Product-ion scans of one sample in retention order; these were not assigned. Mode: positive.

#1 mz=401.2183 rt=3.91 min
83.0861 12
105.0732 8
143.1095 20
151.0692 10
157.0880 15
173.0865 10
182.0412 12
227.1317 15
229.0742 9
241.1054 9
307.1483 12
313.1568 8
356.9881 16
365.2603 9
367.2076 17
367.2433 9
377.0049 21
383.2085 11
383.2460 9
385.2205 8
399.1704 12
401.2206 100

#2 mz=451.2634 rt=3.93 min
158.1020 3
165.0913 4
175.1107 3
207.0672 3
219.1086 4
227.1277 5
243.1292 3
251.1258 3
279.1526 3
291.1565 5
293.1682 4
309.1648 10
333.2084 3
335.1815 8
389.1557 3
393.2300 4
413.2456 3
431.2353 4
433.2558 7
434.2616 4
449.2513 46
451.2662 100

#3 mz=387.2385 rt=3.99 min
81.0727 9
95.0815 10
119.0889 14
125.0959 30
147.0790 15
151.1067 9
173.1320 13
179.0731 10
215.1258 9
217.1467 11
245.1397 12
251.0355 11
258.1183 11
295.1931 10
302.1205 15
333.2513 11
349.1660 17
371.1741 11
371.1979 10
385.1686 12
385.2590 15
387.2397 100

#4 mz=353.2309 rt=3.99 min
93.0681 4
95.0591 5
107.0817 4
119.0835 4
149.1011 4
151.1110 4
167.1088 5
183.0286 6
193.0882 4
228.1181 5
249.0959 4
267.1518 4
306.1751 5
317.1850 4
320.2002 4
322.6717 4
329.9955 4
335.1847 4
337.1600 4
344.1089 4
351.2114 37
353.2294 100

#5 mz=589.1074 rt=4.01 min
87.0430 23
89.0581 43
102.0587 25
117.0895 23
124.0795 100
133.0846 80
151.1158 19
154.1001 18
155.0999 21
159.0780 20
171.1080 18
177.1140 57
199.1232 27
210.1200 18
219.1129 18
221.1427 31
243.1492 19
397.2446 19
443.1971 24
555.3091 26
586.0427 32
587.2909 32

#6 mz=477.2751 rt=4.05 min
125.0570 13
127.0769 14
133.0990 17
151.0749 18
151.1131 17
167.1059 16
173.0957 15
209.1198 13
213.1107 13
227.1236 17
233.1254 15
251.1677 16
283.1534 17
315.1632 16
369.2030 13
439.2440 25
441.2916 13
443.2762 24
457.2445 22
459.2597 51
475.2622 45
477.2794 100

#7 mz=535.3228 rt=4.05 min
93.0640 6
133.0829 7
145.0771 6
161.0725 6
163.1106 8
171.1048 6
177.1175 13
241.1280 6
249.1118 7
261.1448 7
263.1315 6
271.1769 6
333.1857 6
335.1816 7
379.2500 7
417.2303 9
419.2451 7
480.3857 6
517.3142 6
519.3256 10
533.3079 66
535.3237 100

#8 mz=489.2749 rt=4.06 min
124.0771 24
133.0821 17
165.0900 27
209.1201 21
227.1283 26
245.1386 57
246.1428 24
307.1496 18
335.1673 18
347.1265 21
358.2318 18
383.1484 22
433.2598 24
435.2407 29
451.3205 23
457.2722 22
471.2585 29
471.3024 18
473.2409 23
473.3070 23
487.2684 41
489.2790 100

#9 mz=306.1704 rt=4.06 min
81.0290 11
111.0402 11
125.0916 11
129.0356 9
141.0884 9
149.0980 10
150.0660 10
163.1145 12
165.0907 14
180.0617 14
193.0850 11
199.1079 10
205.1174 10
219.1408 9
245.1885 10
263.0529 9
269.1421 9
269.2061 12
278.1697 13
287.9748 11
297.1118 11
306.1724 100

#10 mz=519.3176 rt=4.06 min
89.0576 27
95.0217 32
102.0665 54
124.0817 82
133.0882 82
134.0871 40
166.0895 32
177.1107 52
245.1539 30
251.1662 33
299.1980 23
359.2270 25
459.2880 24
461.2896 25
463.2677 25
467.2744 24
499.2661 24
501.3293 26
503.3268 31
516.2405 30
516.3088 32
517.2823 100

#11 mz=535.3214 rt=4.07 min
80.0536 6
89.0579 23
90.0610 7
102.0645 9
111.0686 7
124.0795 7
125.0956 7
131.0669 6
133.0864 17
137.1010 6
155.1020 8
168.1069 12
173.0925 6
177.1126 30
190.1196 6
301.1008 7
319.1937 7
335.1840 6
477.2742 9
533.2039 7
533.3086 42
535.3229 100

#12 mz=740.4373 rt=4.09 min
124.9984 6
153.1093 7
184.0732 100
184.1052 10
186.0766 7
207.0997 9
307.1883 10
367.2034 8
368.2096 7
407.1676 9
433.2358 7
515.1158 11
550.3689 8
564.3867 7
567.2573 8
571.3502 10
703.4288 7
737.4031 12
738.3337 8
738.3860 17
738.4472 17
740.4307 24

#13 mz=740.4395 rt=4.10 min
86.0941 7
184.0728 100
205.1293 7
253.0864 9
308.1574 7
314.1093 8
358.1343 10
375.2482 7
389.1827 11
396.1430 7
471.1826 7
472.2709 7
623.3320 8
654.7974 7
661.3210 7
704.4202 6
722.4247 9
723.4191 9
736.4759 6
737.4367 14
738.4084 16
740.4318 85

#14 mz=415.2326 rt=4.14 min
97.0656 4
97.0986 8
125.0939 18
133.1005 4
147.1177 4
167.1039 3
169.1254 3
171.1004 14
172.1058 4
189.1123 6
227.1307 7
239.1594 4
261.1189 5
377.2667 8
381.2596 3
395.2459 5
396.2430 5
397.2103 6
397.2456 4
413.2108 7
413.2644 4
415.2344 100

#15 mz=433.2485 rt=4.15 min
97.0999 9
119.0848 6
121.0608 6
125.0936 20
135.0797 8
149.0994 5
153.0938 10
171.1026 27
189.1109 12
227.1274 52
228.1322 9
245.1401 100
245.9287 6
249.1509 6
317.1738 13
375.2115 14
397.2197 20
415.2297 63
415.2690 12
431.1959 15
431.2416 24
431.3264 6

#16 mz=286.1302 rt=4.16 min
93.0599 7
94.0724 7
99.0654 7
109.1001 9
139.0755 13
141.0807 10
156.0070 10
160.0617 16
176.1178 7
188.0402 7
210.1620 8
223.1759 12
227.0679 9
235.1504 9
239.0370 8
240.1196 8
246.0152 8
248.1137 16
254.0431 10
258.1334 12
263.2059 8
286.1310 100

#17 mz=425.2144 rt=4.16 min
95.0836 7
115.0762 7
119.0852 9
133.0655 6
134.1258 5
143.1073 6
163.0310 6
167.1085 7
183.0977 6
221.1221 7
235.1264 6
266.1457 7
293.2084 8
309.0364 6
338.2365 6
351.1894 6
384.1213 6
393.1725 6
405.1324 6
407.2503 8
423.2314 27
425.2121 100

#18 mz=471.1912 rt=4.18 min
153.0174 6
154.0979 6
159.1125 5
188.1128 6
197.0794 6
201.1417 5
209.0538 8
227.0604 17
227.1267 8
231.1265 6
245.0680 17
245.1408 5
263.0771 10
275.0600 6
283.0856 14
285.1326 5
301.0959 29
319.1081 6
435.2738 11
441.2488 7
456.2296 8
471.1899 100

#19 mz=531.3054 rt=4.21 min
89.0641 53
102.0680 72
133.0863 51
143.1068 50
155.1020 100
161.0966 47
165.0870 55
165.1346 66
183.0341 49
261.1714 44
269.1492 45
319.1214 50
329.1182 49
345.1777 45
367.1706 56
372.2019 45
409.2439 45
475.3140 48
495.1034 48
495.2788 44
511.2738 45
529.3026 80

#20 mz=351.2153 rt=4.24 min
102.0165 3
107.0519 4
133.1001 4
135.1156 5
155.1052 5
164.0799 3
167.0993 6
193.7708 4
211.0964 4
229.0793 6
245.0302 6
246.0809 3
250.1788 3
299.0197 3
317.2122 4
333.1212 4
335.1874 3
340.1331 4
349.1246 7
349.1992 19
349.2327 5
351.2132 100

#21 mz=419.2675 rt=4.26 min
121.0985 27
185.1183 23
195.1406 37
217.1453 35
227.1266 29
235.1326 24
245.1456 51
249.1446 23
259.1537 36
273.1854 25
307.8254 26
319.1532 19
324.2963 19
359.2204 26
383.1411 21
383.2419 59
399.2253 28
401.2546 78
402.2531 45
416.7359 21
417.1756 43
417.2328 100

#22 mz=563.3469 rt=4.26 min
125.0943 7
133.0875 12
147.0348 8
159.1055 8
163.0809 7
177.1119 11
203.0970 6
293.1804 8
307.1499 8
363.1770 6
370.2337 6
387.2303 8
395.2307 8
461.3112 6
481.1761 6
489.2836 7
503.2958 6
525.3062 10
526.3797 9
528.3172 8
561.3401 63
563.3545 100

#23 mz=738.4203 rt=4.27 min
104.1020 10
167.1055 9
184.0728 100
207.1802 12
263.1322 11
265.1104 10
278.1415 9
305.1439 9
321.1712 9
365.1910 9
403.1780 10
425.6861 9
482.2275 9
483.2361 10
577.2372 9
661.3831 9
662.8218 11
663.2990 14
735.4302 18
736.3810 13
736.4285 18
738.4226 36

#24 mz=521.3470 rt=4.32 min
97.1005 7
143.1092 5
219.1046 7
221.1385 5
223.0627 5
223.1772 5
249.1064 5
249.1476 5
256.7171 6
304.1496 5
307.1726 5
335.1773 6
350.6788 6
377.2299 8
414.7688 5
417.2170 6
501.3073 5
513.2185 5
518.3079 13
519.2950 65
519.3270 64
521.3420 100

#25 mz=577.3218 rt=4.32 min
139.0768 22
209.1147 21
217.1224 21
225.1078 17
250.1489 19
263.1625 19
288.1169 15
309.1707 16
380.2642 17
387.2203 16
417.2631 19
420.2397 18
435.2343 37
463.2648 27
464.2834 15
521.2816 27
533.3171 16
559.3168 16
561.3337 24
564.3226 23
574.3395 17
575.3197 100

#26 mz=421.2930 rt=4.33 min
99.0828 9
120.0930 8
133.0992 10
143.0863 9
165.0927 8
191.0927 10
195.1137 8
231.0329 8
235.0558 8
245.1416 9
251.0862 8
273.1148 11
283.2094 11
290.1439 8
361.2271 21
362.2447 8
377.0235 10
385.2640 14
403.2806 24
419.2481 73
419.2710 68
421.2880 100

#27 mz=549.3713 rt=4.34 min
133.0829 22
177.1135 18
184.0690 16
185.1324 13
191.1106 20
214.1087 15
217.1447 16
227.1325 13
249.1092 14
277.8214 14
293.1733 23
333.1684 23
377.2111 15
408.2115 14
433.2128 18
448.2332 13
451.2496 13
533.3000 12
546.3610 18
547.2921 82
547.3545 74
549.3774 100

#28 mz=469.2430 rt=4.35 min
81.0690 12
101.0214 9
125.0957 19
127.0750 22
136.0757 10
143.1038 14
144.1112 9
147.0814 10
175.1552 12
181.1168 10
231.0370 10
267.1707 13
282.6919 13
283.1339 9
434.2514 9
448.2179 10
451.2990 9
451.3679 9
467.2269 24
467.2685 28
467.3104 15
469.2437 100

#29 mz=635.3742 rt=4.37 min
102.0659 13
107.0578 12
119.0781 14
127.0678 12
169.0585 13
231.1224 13
241.0475 13
251.1281 14
261.1238 12
268.1732 11
281.1252 13
293.1732 12
326.1681 12
354.8865 13
360.1823 12
375.2093 16
517.2745 18
519.3032 14
632.3477 13
632.3923 15
633.3841 77
635.3712 100

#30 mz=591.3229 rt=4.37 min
85.0639 29
89.0593 42
125.0980 60
153.0905 32
155.1119 30
167.0726 33
167.1062 38
179.0703 33
191.1347 41
209.1541 43
217.1428 31
227.1218 33
245.1433 51
267.1804 37
323.2324 31
359.2011 33
385.2567 34
415.2288 64
535.3322 33
570.3339 37
589.2981 100
589.3429 76

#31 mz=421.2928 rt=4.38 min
99.0431 9
125.1091 7
130.0661 6
135.0807 8
153.0922 11
165.0832 8
167.1078 6
193.1209 7
235.0916 6
250.1235 7
253.0749 6
289.1818 6
319.2074 6
361.2362 12
378.6804 6
383.2515 9
401.2234 15
403.2860 21
404.2831 9
419.2384 94
419.2722 65
421.2910 100

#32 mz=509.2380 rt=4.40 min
135.1139 9
153.0878 14
199.0645 9
210.1244 13
229.1311 10
233.1297 13
249.1290 11
263.1958 10
265.1430 9
267.1214 12
293.1395 10
303.1764 11
309.1360 11
309.1678 10
377.2317 9
435.2638 9
443.1934 9
456.0770 11
506.3069 26
507.2628 52
507.3017 41
509.2381 100

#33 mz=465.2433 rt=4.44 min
95.0475 11
99.0424 7
111.0796 9
121.0671 10
133.0990 13
165.1282 9
169.1292 8
179.1040 8
211.1231 8
235.1732 8
251.1141 7
262.1219 8
273.1654 7
318.6797 8
343.0675 10
347.1736 11
429.2553 13
439.0161 7
449.2769 7
463.2376 22
463.2747 33
465.2431 100

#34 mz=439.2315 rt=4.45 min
91.0522 3
111.0814 2
127.0780 2
155.0757 4
173.1156 2
195.1001 2
206.1087 2
211.0909 3
229.1449 3
247.1365 3
249.1507 2
279.1537 2
294.1156 5
351.2203 2
403.2456 3
420.2838 2
423.0912 2
423.2357 2
424.1228 3
436.2737 12
437.2478 12
439.2328 100

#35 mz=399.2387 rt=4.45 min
81.0731 9
109.0952 9
115.9567 10
125.0970 9
129.9561 9
145.0973 8
157.0991 9
205.1641 9
209.1214 9
211.1304 11
227.1311 23
235.0945 9
305.0761 11
341.0948 8
346.2440 9
356.9962 18
365.2356 13
380.2597 9
381.2679 10
385.1757 10
397.2827 12
399.2395 100

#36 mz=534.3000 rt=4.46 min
97.0995 40
101.0581 24
107.0826 25
133.0947 39
143.1048 25
153.0902 37
163.0731 25
195.0960 26
227.1252 27
245.1432 30
345.1597 24
349.2076 40
373.1854 27
387.2394 51
392.2290 32
419.2451 32
477.2835 42
515.2961 38
517.3193 30
519.2520 28
531.2973 100
532.3009 84

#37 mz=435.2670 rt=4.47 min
97.1000 2
125.0948 4
151.0768 2
163.0810 2
167.1042 3
189.1087 2
191.1091 2
205.1215 2
217.1451 2
227.1258 6
245.1494 4
249.1125 3
291.1126 2
319.1910 4
375.2111 3
377.2285 4
399.2402 5
400.2458 2
417.2470 4
419.2317 2
433.2583 27
435.2708 100

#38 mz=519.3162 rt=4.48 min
83.0867 20
101.0589 23
161.0947 30
181.0740 17
184.0762 21
193.1617 17
213.1159 21
285.1592 21
313.2078 17
319.1808 25
336.1397 21
345.2279 24
355.2020 22
359.2086 50
373.2199 30
401.2335 17
484.2968 17
499.2853 16
501.3172 38
503.3648 18
517.2743 100
517.3151 99

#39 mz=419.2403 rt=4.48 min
93.9768 5
109.0963 5
119.0828 6
125.0957 7
155.1096 6
211.0943 10
212.1318 6
227.1278 28
228.1267 7
229.1479 11
233.1198 8
245.1373 15
255.1728 4
293.0627 5
293.1779 5
361.2346 7
399.2392 29
400.2451 7
401.2263 4
417.2225 15
417.2609 14
419.2425 100

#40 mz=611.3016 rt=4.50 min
97.0642 21
101.0595 11
125.0837 9
143.1074 9
159.1308 11
167.1092 17
184.0773 10
185.1248 9
197.0813 9
221.0981 9
221.1406 9
266.1452 11
307.1901 9
309.1591 12
409.2023 11
423.2182 12
540.3403 10
595.2817 9
608.3103 15
608.3829 10
609.3226 30
611.2971 100

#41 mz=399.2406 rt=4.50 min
83.0868 11
115.9589 17
119.0858 10
125.0940 13
133.9722 19
149.1026 11
183.1405 11
191.0090 10
209.1216 21
227.1275 46
275.1378 10
356.9991 10
364.1736 11
366.9990 16
377.0052 12
379.2515 24
380.2511 12
395.2450 11
397.1810 10
397.2109 18
397.2522 14
399.2365 100

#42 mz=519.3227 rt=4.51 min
156.1461 5
161.0987 8
188.0991 5
191.1135 5
211.1352 9
233.1553 8
247.1659 6
249.1421 8
341.2125 8
352.1843 5
360.1980 8
387.2431 15
388.2547 7
461.2962 8
467.1900 8
484.3068 8
499.2538 9
501.2984 10
502.3116 5
517.2109 5
517.2986 37
519.3286 100

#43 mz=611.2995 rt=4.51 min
111.0810 12
127.0798 15
133.0835 17
143.1073 11
187.1096 11
227.0637 15
267.1228 13
289.1342 11
305.0937 12
309.1597 10
339.0331 11
345.1634 11
437.2174 11
515.5816 12
543.3752 13
594.4724 13
608.3446 34
608.4139 13
609.2974 35
609.3328 42
609.3589 43
611.3060 100

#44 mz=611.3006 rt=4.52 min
133.1001 28
144.0753 24
157.1232 27
167.0843 23
199.0954 22
201.1193 25
212.1336 22
221.1397 39
223.1306 26
257.1910 25
279.2088 22
335.1957 28
387.2333 24
409.2220 25
437.2159 51
441.2410 27
525.7111 27
591.3209 24
593.3618 24
608.3087 26
609.3262 63
609.3623 100

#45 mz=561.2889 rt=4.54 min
89.0563 17
133.0840 35
139.0750 25
143.0711 19
143.1068 33
175.1337 18
213.1116 35
227.1302 37
355.1736 23
369.1849 19
371.1575 33
387.1984 21
388.1995 21
401.2124 47
489.3578 18
505.3078 19
525.2693 81
525.3146 21
543.2825 29
558.3195 18
558.4079 17
559.3201 100

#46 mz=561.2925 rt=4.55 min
133.0859 29
155.0964 20
159.0714 16
191.1269 17
199.0984 21
209.1537 20
213.1159 38
227.1298 19
369.1921 17
373.1850 21
383.2046 16
385.2260 17
401.2146 35
447.2629 22
525.2744 44
541.3369 20
541.3794 15
543.2986 27
558.3324 16
558.4174 16
559.2621 25
559.3268 100

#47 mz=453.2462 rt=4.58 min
97.1006 12
109.0999 11
111.0820 12
126.0516 7
127.0742 12
163.1096 8
173.0811 11
183.0976 17
227.1270 13
229.0206 7
229.1731 10
235.1834 7
251.2012 8
252.0831 8
279.1306 7
306.1660 10
308.8245 8
429.1309 7
437.3131 11
451.2282 22
451.2673 65
453.2491 100

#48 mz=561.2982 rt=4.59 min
83.0836 20
89.0576 24
155.1080 19
173.1141 20
189.1154 25
227.1251 23
251.0428 18
345.1887 21
349.1910 35
355.1753 34
373.1862 29
397.2158 18
415.2335 19
445.2581 18
446.2609 18
455.2742 22
459.2811 19
507.2995 18
523.3571 25
544.3571 28
559.2380 18
559.3293 100

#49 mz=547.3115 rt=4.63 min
115.0738 40
125.0936 24
133.0836 25
155.1020 24
171.1032 38
227.1303 47
245.1276 27
333.1681 24
341.1975 40
355.2034 31
359.2067 28
369.2213 37
373.2217 46
387.2007 42
387.2390 37
401.2188 45
511.2939 56
512.2928 26
529.3041 100
544.3458 26
545.2618 31
545.3201 54

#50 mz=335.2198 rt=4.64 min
80.8972 2
95.0847 6
147.0794 2
167.1101 5
205.0941 3
210.0549 2
211.0714 3
230.0666 2
241.0849 2
250.1674 2
253.1024 3
276.9510 3
287.1991 3
296.1652 3
305.7437 2
315.1867 3
316.1517 3
317.2109 7
318.2209 5
333.1674 5
333.2019 14
335.2213 100

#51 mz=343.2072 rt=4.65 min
98.1129 5
117.0538 8
121.0299 6
125.0961 5
135.1294 6
142.1194 6
154.0643 7
155.1088 7
160.0436 6
162.1360 5
171.0988 8
176.1549 6
178.1261 6
183.1741 7
206.1357 6
263.2427 7
276.1243 5
291.1946 7
299.1195 6
325.2835 5
341.3147 17
343.2120 100

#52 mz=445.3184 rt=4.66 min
109.0621 10
119.0826 9
135.1119 9
137.0921 12
169.0874 9
201.0803 9
227.0667 9
227.0941 9
231.1194 9
245.1398 9
277.1538 14
297.2261 9
345.1513 14
359.9500 15
387.1845 9
420.7474 11
425.2526 12
428.2656 10
429.2549 9
442.2473 9
443.2743 18
445.3177 100

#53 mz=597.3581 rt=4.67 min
89.0567 13
99.0777 7
127.0725 8
133.0859 9
135.0768 7
149.1311 9
165.0949 7
175.1101 8
193.1160 8
235.1535 11
245.1352 13
267.1242 7
284.1537 8
334.1660 8
376.2537 8
419.2610 10
553.3113 8
582.4047 9
594.3361 16
595.2647 11
595.3457 31
597.3590 100

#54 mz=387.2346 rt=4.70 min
119.0917 4
129.0603 4
137.1309 4
149.1333 4
154.0736 4
165.0906 4
177.1524 4
179.1062 10
193.0840 4
233.1209 4
234.9962 4
237.0597 8
243.1510 4
309.3078 4
326.2732 4
339.0746 4
345.8892 4
349.6629 4
351.2716 4
354.1599 4
385.2240 5
387.2343 100

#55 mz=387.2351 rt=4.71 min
81.0694 8
97.1036 17
109.0645 7
111.0757 10
117.0641 9
121.0641 7
132.0571 8
137.0948 9
147.0820 7
171.0422 7
203.0241 8
217.8603 7
238.1275 9
254.0990 8
297.1541 7
350.2598 12
351.2481 11
353.2654 14
368.2838 8
378.1738 8
385.1946 9
387.2358 100

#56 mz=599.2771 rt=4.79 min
89.0583 22
103.0736 12
115.0765 12
146.0949 10
183.1066 13
195.1051 14
209.0492 11
209.1189 10
213.1068 17
227.0599 20
227.1228 19
239.1364 12
245.0729 23
287.0697 12
411.1687 23
566.3337 14
596.3067 27
596.3505 13
597.2866 32
597.3201 29
597.3822 11
599.2728 100

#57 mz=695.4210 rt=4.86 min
131.0844 9
145.1025 7
167.1082 10
181.0823 5
221.1300 10
245.1349 8
331.1774 6
334.2197 7
351.2156 8
378.2437 5
437.2144 5
443.7584 6
459.3005 7
465.2175 5
653.0950 8
659.4113 8
692.4095 11
692.7490 8
693.2330 7
693.3143 9
693.3660 15
695.4197 100

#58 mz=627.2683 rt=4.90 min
125.0956 9
133.0845 9
143.1065 8
207.9141 8
213.1151 20
227.1253 18
231.0539 8
301.0970 8
309.1563 7
319.1182 8
439.1632 22
469.2379 8
542.0077 20
606.3571 7
623.0297 11
624.0345 100
624.0849 11
624.3085 12
625.0428 8
625.3195 22
625.3596 16
627.2704 82

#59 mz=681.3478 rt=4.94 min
87.0416 21
89.0599 35
115.0745 15
133.0815 16
175.1163 17
227.0408 13
227.1284 16
235.1434 13
237.0738 29
289.1631 13
333.1784 13
336.0063 13
367.2185 18
493.2448 15
517.3069 16
643.2788 14
670.6423 14
678.3915 33
679.3277 31
679.3602 41
679.4523 82
681.3474 100

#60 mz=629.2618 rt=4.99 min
87.0428 13
177.1116 11
225.0158 10
227.1269 39
231.1309 10
243.0325 34
244.0288 9
259.0485 10
261.0430 42
287.0628 10
299.0573 18
317.0717 16
385.1309 12
387.2395 24
441.1505 12
443.2277 10
469.1512 20
613.3513 12
627.2582 13
627.2899 21
627.3797 17
629.2574 100
